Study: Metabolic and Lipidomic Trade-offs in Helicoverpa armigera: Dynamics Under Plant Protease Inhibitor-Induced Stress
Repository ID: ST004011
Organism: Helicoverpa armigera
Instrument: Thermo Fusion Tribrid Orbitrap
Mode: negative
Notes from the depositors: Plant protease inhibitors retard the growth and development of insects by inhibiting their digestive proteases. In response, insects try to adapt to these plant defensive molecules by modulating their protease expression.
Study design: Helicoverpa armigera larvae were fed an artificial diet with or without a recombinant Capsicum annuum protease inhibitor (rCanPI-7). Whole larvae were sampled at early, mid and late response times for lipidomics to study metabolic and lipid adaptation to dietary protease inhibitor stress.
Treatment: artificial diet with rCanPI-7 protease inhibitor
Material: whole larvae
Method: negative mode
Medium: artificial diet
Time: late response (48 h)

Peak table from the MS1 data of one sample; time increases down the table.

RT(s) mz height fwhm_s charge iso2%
234 269.212 3.1e5 23 1 -
234 447.092 2.8e5 14 1 8
236 495.242 1.1e5 18 1 -
243 563.344 4.1e5 16 1 6
247 529.281 1.3e5 19 1 8
261 389.246 6.1e5 19 1 32
263 485.282 1.3e6 31 1 6
263 399.275 7.7e5 17 1 3
286 621.328 5.1e5 14 1 9
286 653.406 4.2e5 14 1 -
290 568.362 1.1e6 14 1 6
290 636.350 1.2e5 14 1 -
297 271.228 4.6e5 27 1 -
297 815.405 3.5e5 21 1 17
299 701.428 4.8e6 18 1 11
299 655.422 2.0e6 18 1 10
299 769.415 2.9e5 18 1 12
299 795.274 2.1e5 16 1 16
299 783.335 1.4e5 18 1 12
299 740.439 1.1e5 16 1 11
301 691.399 1.5e6 18 1 29
301 718.418 4.3e5 16 1 12
301 681.297 3.9e5 11 1 8
301 411.323 1.9e5 18 1 -
303 327.127 4.1e5 16 1 3
303 449.312 2.4e5 14 1 4
303 554.328 1.4e5 14 1 -
306 607.459 1.2e5 59 1 8
308 497.258 4.6e5 12 1 4
313 480.310 5.2e5 16 1 4
315 613.351 2.8e5 14 1 28
317 623.380 1.6e6 14 1 8
317 691.368 1.1e5 14 1 12
322 585.358 1.9e5 14 1 7
333 463.289 1.4e5 16 1 -
335 514.893 1.4e5 184 1 5
336 375.275 1.9e5 16 1 -
336 656.885 1.3e5 130 1 5
336 582.881 1.2e5 154 1 6
340 401.291 1.4e6 20 1 3
342 623.344 5.3e5 28 1 7
342 597.328 2.3e5 16 1 -
342 392.317 1.2e5 20 1 -
343 513.359 1.7e6 16 1 6
345 581.346 2.5e5 16 1 7
345 649.334 1.3e5 14 1 8
349 391.262 2.0e6 23 1 33
351 635.526 3.2e5 14 1 10
352 452.923 5.3e5 164 1 -
352 384.935 4.9e5 162 1 2
352 316.948 4.6e5 164 1 2
352 520.910 3.4e5 167 1 4
352 248.960 2.8e5 164 1 -
352 378.918 1.6e5 162 - -
352 424.156 1.3e5 21 1 -
354 279.233 1.6e6 20 1 2
354 446.906 1.4e5 187 - -
356 293.176 6.5e5 43 1 -
356 379.158 6.2e5 20 1 3
356 605.442 1.7e5 51 1 -
358 464.314 3.9e5 12 1 3
375 509.330 2.1e5 19 1 6
387 499.273 1.1e6 16 1 4
393 588.898 2.5e5 167 - -
393 510.881 1.1e5 76 - -
397 587.374 1.5e5 14 1 6
399 858.550 1.3e5 36 1 -
399 442.894 1.2e5 105 - -
399 578.869 1.1e5 66 1 30
407 465.304 2.5e6 16 1 4
407 533.292 2.8e5 18 1 4
407 601.279 1.3e5 18 1 6
413 477.343 2.5e5 12 1 5
413 467.312 1.5e5 14 1 24
413 299.259 1.2e5 25 1 -
413 589.447 1.1e5 55 1 -
415 491.320 5.1e5 25 1 5
415 355.158 5.1e5 14 1 3
415 701.511 1.9e5 21 1 6
415 583.400 1.6e5 12 1 7
415 610.391 1.5e5 12 1 11
416 921.490 3.6e5 30 1 -
416 255.233 1.8e5 21 1 -
418 625.359 2.1e5 25 1 8
429 293.176 5.6e5 75 1 1
429 513.289 1.1e5 12 1 -
431 281.249 6.7e5 21 1 -
431 381.174 4.9e5 14 1 3
436 479.320 2.3e6 14 1 5
436 547.307 2.6e5 18 1 5
436 615.295 1.4e5 18 1 5
440 393.278 4.2e5 12 1 32
440 639.557 1.1e5 12 1 10
441 403.306 2.8e5 16 1 4
445 491.320 4.8e5 20 1 5
450 701.511 2.5e5 16 1 -
461 924.509 4.9e5 73 - -
461 492.348 1.2e5 16 - -
464 527.305 4.4e6 14 1 5
464 561.323 1.1e6 27 1 5
464 629.311 4.8e5 28 1 6
464 697.299 3.0e5 32 1 7
466 493.337 1.1e7 23 1 4
466 765.286 1.6e5 34 1 8
468 423.327 1.6e6 12 1 5
468 703.527 5.4e5 34 1 11
468 511.310 1.3e5 20 1 6
471 858.551 2.7e5 20 1 -
473 923.506 1.0e6 73 - -
473 925.514 1.5e5 84 - -
475 842.556 2.8e5 21 1 -
477 977.600 1.7e5 12 1 23
477 655.422 1.1e5 12 1 12
479 840.540 1.4e5 27 1 -
486 495.351 1.9e5 23 1 6
495 561.266 1.1e5 18 1 34
498 573.453 4.3e5 34 1 -
498 541.321 1.5e5 16 1 -
498 677.511 1.4e5 14 1 -
502 945.488 1.8e5 79 - -
502 713.521 1.1e5 14 1 10
507 591.463 5.8e5 29 1 -
507 452.923 3.6e5 103 1 -
507 520.910 2.7e5 104 1 -
509 316.948 3.4e5 106 1 -
509 248.960 1.9e5 106 1 -
511 913.584 5.0e5 11 1 -
511 383.189 3.7e5 13 1 2
511 739.537 3.3e5 13 1 10
511 721.526 1.9e5 23 1 13
511 283.264 1.7e5 18 1 -
513 679.527 5.3e5 14 1 9
513 384.935 3.2e5 104 1 3
513 685.482 1.4e5 18 1 29
516 951.577 1.6e6 11 1 38
516 978.595 3.5e5 11 1 21
518 961.605 3.3e6 13 1 22
518 705.543 9.8e5 30 1 11
518 915.599 5.5e5 13 1 19
518 479.224 2.6e5 16 1 40
518 860.567 2.0e5 18 1 16
518 1029.593 1.5e5 13 1 22
520 443.248 2.4e6 16 1 9
520 489.253 9.7e5 16 1 9
520 633.485 1.5e5 14 1 11
521 756.520 1.2e5 20 - -
523 695.511 2.6e5 25 1 -
523 589.448 1.5e5 36 1 -
525 844.572 2.4e5 20 1 14
527 842.556 2.5e5 20 1 -
527 659.501 2.2e5 14 1 10
530 555.336 2.6e6 20 1 6
532 683.501 1.2e5 14 1 -
534 639.412 4.5e5 14 1 8
534 593.406 3.5e5 16 1 7
534 773.531 1.1e5 32 - -
536 629.383 1.5e5 16 1 30
538 685.517 2.1e6 14 1 12
538 753.504 2.8e5 14 1 -
538 821.491 1.7e5 14 1 14
538 889.479 1.1e5 14 1 16
545 593.479 9.9e5 27 1 -
545 661.467 1.1e5 27 1 -
547 567.463 4.3e5 27 1 7
550 637.432 2.7e5 14 1 10
552 734.477 3.8e5 16 1 13
552 621.437 2.4e5 16 1 10
552 723.542 2.3e5 14 1 13
556 822.529 3.5e5 14 1 14
556 756.519 1.6e5 20 1 -
556 442.894 1.1e5 101 - -
557 588.898 2.1e5 103 - -
557 555.442 1.3e5 32 - -
559 831.503 2.9e5 18 1 13
563 857.519 3.1e5 22 1 14
563 629.467 1.3e5 15 1 9
565 697.527 3.2e5 24 1 11
566 844.571 1.7e5 20 1 -
566 701.500 1.2e5 13 1 10
568 575.468 2.5e6 24 1 7
570 717.519 7.1e5 15 1 10
570 597.380 2.5e5 13 1 9
570 707.559 1.9e5 26 1 14
570 643.456 1.9e5 26 1 8
570 695.511 1.8e5 26 1 -
570 684.461 1.5e5 13 1 11
570 785.507 1.1e5 15 1 10
576 557.458 7.9e5 25 1 8
576 743.487 4.3e5 16 1 -
576 769.503 3.1e5 18 1 11
576 782.498 2.1e5 20 1 10
576 772.514 1.1e5 20 1 7
578 355.322 2.2e5 20 1 -
578 549.453 2.0e5 35 1 -
579 661.517 7.2e5 13 1 10
581 687.532 1.6e6 11 1 11
581 710.477 2.7e5 16 1 11
581 755.520 2.3e5 11 - -
581 595.495 1.5e5 50 1 -
581 823.508 1.3e5 9 1 15
583 583.368 1.4e6 9 1 6
583 760.493 1.8e5 11 1 13
585 798.530 4.1e5 14 1 14
585 848.545 2.1e5 13 1 17
585 701.500 1.4e5 13 1 -
587 1008.442 1.1e5 11 1 12
588 804.480 9.7e5 11 1 12
588 631.483 6.6e5 14 1 8
588 872.468 4.2e5 9 1 14
588 940.455 2.3e5 11 1 13
590 736.494 8.6e6 12 1 12
592 573.453 4.2e5 16 1 -
594 824.546 8.5e6 18 1 14
594 833.518 6.3e5 23 1 13
601 719.535 2.1e6 18 1 9
602 892.532 9.6e5 21 1 14
602 673.493 3.0e5 14 1 8
602 960.520 2.9e5 21 1 16
602 709.482 2.6e5 19 1 8
602 787.522 2.2e5 18 1 11
602 1028.507 1.4e5 21 1 18
602 814.517 1.2e5 19 1 30
604 698.477 1.4e5 18 1 9
606 551.469 8.5e5 23 1 7
606 883.535 2.7e5 18 1 15
608 745.503 1.8e6 14 1 11
608 686.477 3.9e5 16 1 9
608 731.536 2.2e5 16 1 -
608 813.491 2.1e5 14 1 13
608 663.533 1.5e5 25 1 11
609 577.484 3.7e6 16 1 8
609 859.535 1.1e6 13 1 15
609 761.546 1.0e6 14 1 12
609 645.472 2.6e5 16 1 9
609 812.546 2.2e5 16 1 -
609 821.543 2.1e5 13 1 14
609 689.548 2.1e5 14 1 12
609 829.533 1.5e5 14 1 13
613 758.543 3.4e5 14 1 14
613 771.519 3.2e5 13 1 10
613 786.530 1.9e5 14 1 -
615 784.514 4.2e5 13 1 -
617 774.530 1.4e6 9 1 12
617 645.499 2.9e5 12 1 8
617 565.390 2.2e5 11 1 9
617 842.517 1.9e5 9 1 -
617 847.535 1.1e5 9 1 -
618 868.534 2.1e5 35 1 -
620 738.506 5.7e6 7 - -
622 874.485 2.4e5 8 1 -
622 762.509 1.7e5 14 1 10
623 738.513 4.0e7 12 1 11
623 712.495 1.2e7 12 1 10
623 806.497 2.0e6 7 1 12
623 657.499 8.7e5 14 1 8
623 780.481 5.9e5 8 1 10
623 739.472 1.3e5 14 1 -
623 739.494 1.2e5 14 - -
627 549.454 1.6e5 17 1 -
629 826.567 5.1e7 21 1 13
629 800.548 3.0e6 24 1 13
629 733.555 3.6e5 18 1 11
629 575.470 3.0e5 19 - -
629 827.517 2.1e5 18 1 -
629 611.401 1.6e5 16 1 7
630 826.533 8.4e5 18 1 11
630 835.533 1.1e5 27 1 18
632 826.547 1.1e6 21 1 -
632 763.563 2.1e5 18 1 11
634 745.551 2.5e6 18 1 -
634 700.495 2.7e5 16 1 9
634 817.541 1.7e5 30 - -
637 828.541 1.4e5 21 - -
639 894.550 2.2e6 28 1 15
639 816.537 3.5e5 28 - -
639 775.563 2.4e5 20 1 -
639 553.485 1.6e5 21 - -
641 861.551 1.7e6 20 1 15
641 747.520 5.1e5 18 1 12
641 383.354 2.4e5 20 1 3
644 788.547 7.2e5 16 1 12
646 659.516 3.8e6 13 1 9
646 823.566 2.2e5 16 1 -
648 596.491 1.3e6 9 1 7
648 554.480 8.5e5 13 1 7
648 688.494 4.2e5 13 1 11
648 726.510 3.9e5 16 1 19
648 962.538 2.7e5 18 1 16
648 727.503 1.4e5 13 1 12
648 744.565 1.2e5 9 - -
648 671.515 1.2e5 14 1 10
650 814.564 6.0e5 13 1 -
650 566.480 1.4e5 11 1 8
650 586.462 1.2e5 11 1 30
652 579.501 5.5e5 25 1 7
652 722.514 4.9e5 16 1 9
652 701.526 3.4e5 16 1 11
652 773.536 2.9e5 14 - -
653 850.484 2.2e5 9 1 14
655 714.512 3.6e7 12 1 10
655 782.497 1.9e6 12 1 11
657 585.330 2.6e6 12 1 11
657 631.336 1.1e6 12 1 12
657 786.576 4.9e5 12 1 14
657 786.531 4.5e5 18 1 -
657 714.474 2.2e5 12 1 -
657 816.560 1.7e5 12 1 -
657 714.547 1.6e5 16 1 -
659 747.565 7.3e6 14 1 11
659 740.493 2.8e5 14 1 -
661 740.528 4.4e7 14 1 11
661 808.512 1.8e6 11 1 12
661 776.547 1.1e6 14 1 10
661 777.579 1.6e5 14 1 14
661 876.501 1.3e5 9 1 16
661 741.487 1.2e5 14 - -
661 661.533 1.1e5 12 1 12
661 556.497 1.1e5 12 1 -
662 764.526 1.4e5 12 1 -
664 789.580 1.5e6 16 1 -
664 738.516 4.4e5 18 - -
664 802.532 3.6e5 11 - -
664 759.568 2.6e5 18 1 12
666 802.566 2.8e7 18 1 13
666 870.550 1.1e6 25 1 14
666 792.536 1.7e5 20 1 -
668 557.459 1.1e5 16 1 7
669 863.568 2.4e5 21 1 17
669 766.542 2.2e5 21 1 25
669 829.541 1.5e5 18 - -
669 829.532 1.4e5 21 1 -
671 580.497 1.3e6 14 1 8
671 598.508 2.5e5 14 1 -
671 568.497 2.3e5 16 1 8
671 610.507 1.7e5 16 1 8
673 828.582 3.5e7 23 1 13
673 685.532 5.7e5 16 1 11
673 673.532 2.0e5 20 1 8
673 802.610 1.3e5 12 - -
673 825.583 1.2e5 16 - -
675 828.547 5.0e5 18 1 9
675 828.537 2.7e5 21 - -
675 703.542 1.6e5 18 1 10
676 896.566 1.9e6 23 1 15
676 728.526 1.5e6 16 1 11
676 818.552 2.8e5 23 1 26
680 698.516 2.2e5 14 1 10
682 754.541 1.5e5 20 1 14
684 854.593 5.3e5 18 1 14
684 748.530 3.2e5 13 1 -
684 964.554 1.9e5 18 1 16
685 790.564 3.7e5 14 1 9
685 600.523 1.1e5 13 1 -
687 716.527 9.6e6 11 1 10
687 784.514 6.6e5 11 1 6
689 742.542 9.4e6 5 - -
689 791.595 9.4e5 18 1 -
689 1183.723 2.2e5 27 1 -
689 783.560 1.3e5 11 1 16
691 582.513 4.2e6 11 1 8
691 724.531 4.0e6 20 1 -
691 687.547 2.7e6 14 1 10
691 624.523 1.7e6 16 1 8
691 761.584 7.0e5 20 1 11
691 750.544 6.9e5 16 1 8
691 792.518 2.6e5 16 1 -
691 772.599 2.4e5 14 - -
691 572.484 2.0e5 11 1 31
691 594.512 2.0e5 16 1 8
691 612.523 1.5e5 13 1 7
691 827.569 1.5e5 25 - -
691 614.494 1.2e5 16 1 29
693 773.584 5.9e6 18 1 -
693 841.570 3.8e5 20 1 -
693 776.592 1.4e5 14 1 -
694 803.592 4.2e5 18 1 14
696 742.544 3.2e7 16 1 11
696 743.526 2.1e5 9 1 -
696 743.502 1.1e5 14 1 -
698 742.507 2.7e5 14 1 12
700 810.528 2.1e6 16 1 13
700 816.578 2.0e6 16 1 12
700 768.557 1.5e6 16 1 13
700 814.607 3.9e5 12 1 13
700 712.531 2.0e5 14 1 -
700 794.534 1.7e5 12 1 -
700 559.475 1.7e5 14 1 7
700 729.558 1.3e5 18 1 13
701 878.516 2.3e5 14 1 17
701 884.565 1.3e5 16 1 17
703 584.527 4.2e5 11 1 8
703 793.610 2.1e5 12 1 11
703 842.593 1.5e5 18 1 -
705 581.527 2.4e5 14 1 6
707 804.579 1.9e7 16 1 13
707 872.565 1.3e6 12 1 14
707 730.542 4.0e5 12 1 11
707 778.560 4.0e5 12 1 12
707 940.553 1.8e5 12 1 18
707 794.550 1.7e5 11 1 -
